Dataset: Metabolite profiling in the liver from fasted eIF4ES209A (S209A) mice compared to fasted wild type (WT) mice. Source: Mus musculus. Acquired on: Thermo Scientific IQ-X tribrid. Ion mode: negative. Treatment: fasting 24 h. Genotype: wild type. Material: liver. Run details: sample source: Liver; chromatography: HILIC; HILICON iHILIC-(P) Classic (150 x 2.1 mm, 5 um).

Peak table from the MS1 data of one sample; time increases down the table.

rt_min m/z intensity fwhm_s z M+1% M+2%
11.07 146.046 2.6e4 98 - - -
11.07 251.041 1.4e4 14 - - -
11.10 521.983 5.8e4 11 1 12 -
11.10 269.034 3.8e4 11 - - -
11.10 83.014 2.0e4 281 - - -
11.10 103.004 1.9e4 142 - - -
11.10 543.953 1.8e4 11 1 33 19
11.10 285.154 1.4e4 13 - - -
11.13 239.023 5.7e4 9 - - -
11.13 166.023 2.2e4 144 - - -
11.13 523.168 1.3e4 11 - - -
11.20 575.599 4.8e4 11 2 47 -
11.20 309.095 1.6e4 194 - - -
11.28 93.019 1.4e4 8 - - -
11.31 194.906 7.1e4 51 - - -
11.31 91.030 4.7e4 14 - - -
11.31 86.025 1.9e4 205 - - -
11.34 165.019 2.4e5 143 - - -
11.34 85.004 1.4e4 279 - - -
11.39 159.114 1.9e4 11 - - -
11.42 121.029 1.0e5 268 - - -
11.42 254.981 6.7e4 11 - - -
11.42 270.976 1.6e4 13 - - -
11.42 252.966 1.5e4 13 - - -
11.44 93.019 1.4e4 21 - - -
11.50 91.030 4.6e4 8 - - -
11.50 97.041 1.5e4 220 - - -
11.68 82.030 5.5e4 281 - - -
11.68 214.120 2.8e4 11 - - -
11.68 609.129 2.2e4 11 1 23 -
11.68 342.143 1.9e4 11 - - -
11.71 306.167 1.1e5 11 1 11 -
11.71 201.088 7.8e4 11 1 8 -
11.71 229.143 4.6e4 11 - - -
11.71 112.937 3.0e4 11 - - -
11.71 287.172 2.9e4 11 1 12 -
11.71 230.151 2.6e4 11 - - -
11.71 157.098 1.8e4 12 - - -
11.73 115.076 1.9e4 282 - - -
11.76 93.019 1.5e4 27 - - -
11.78 91.030 4.0e4 11 - - -
11.78 110.025 2.2e4 275 - - -
11.78 114.020 1.8e4 279 - - -
11.81 93.035 2.7e4 275 - - -
11.84 241.002 2.6e4 9 - - -
11.89 254.981 4.6e4 9 - - -
11.89 239.140 4.1e4 132 - - -
11.89 323.146 3.5e4 13 1 14 -
11.89 372.014 3.0e4 9 2 22 -
11.89 745.034 2.1e4 9 - - -
11.94 124.007 4.8e4 31 - - -
11.94 170.997 4.2e4 25 - - -
11.94 135.030 3.9e4 36 - - -
11.94 309.171 1.9e4 71 1 23 -
11.94 149.045 1.7e4 41 - - -
11.94 173.045 1.7e4 137 - - -
11.94 293.176 1.5e4 58 - - -
11.97 195.051 2.0e5 20 1 8 -
11.97 224.165 1.9e5 20 1 16 -
11.97 237.124 9.3e4 98 1 15 -
11.97 123.902 7.1e4 125 - - -
11.97 230.076 2.6e4 16 - - -
11.97 185.091 2.5e4 14 - - -
11.97 327.181 1.7e4 20 - - -
11.97 356.186 1.3e4 14 - - -
11.99 169.098 1.6e5 16 1 9 -
11.99 313.186 6.5e4 16 1 14 -
11.99 154.062 5.8e4 14 1 8 18
11.99 146.966 3.8e4 19 - - -
11.99 308.187 2.9e4 33 - - -
11.99 265.057 2.7e4 16 - - -
11.99 115.921 2.5e4 16 - - -
11.99 238.108 2.5e4 132 - - -
11.99 146.095 2.3e4 9 - - -
11.99 165.040 2.3e4 36 - - -
11.99 100.934 2.2e4 16 - - -
11.99 163.025 1.5e4 38 - - -
12.02 170.082 1.4e4 90 - - -
12.07 137.036 1.4e4 228 - - -
12.18 112.986 5.5e4 282 - - -
12.18 91.030 3.9e4 8 - - -
12.20 98.967 3.8e4 203 - - -
12.20 92.025 1.5e4 219 - - -
12.23 505.979 1.6e4 8 - - -
12.26 281.248 1.8e4 273 - - -
12.28 93.019 1.5e4 19 - - -
12.31 129.056 2.0e4 281 - - -
12.39 158.944 1.4e4 33 - - -
12.44 112.052 4.5e4 281 - - -
12.44 91.030 4.3e4 17 - - -
12.44 113.036 1.7e4 273 - - -
12.47 111.020 6.3e4 13 - - -
12.49 113.024 9.7e4 52 - - -
12.52 100.986 6.7e4 145 - - -
12.52 134.895 3.5e4 65 - - -
12.52 219.175 2.7e4 273 - - -
12.55 166.054 1.3e5 163 - - -
12.55 124.040 4.7e4 273 - - -
12.55 283.264 2.3e4 281 - - -
12.62 91.030 4.5e4 22 - - -
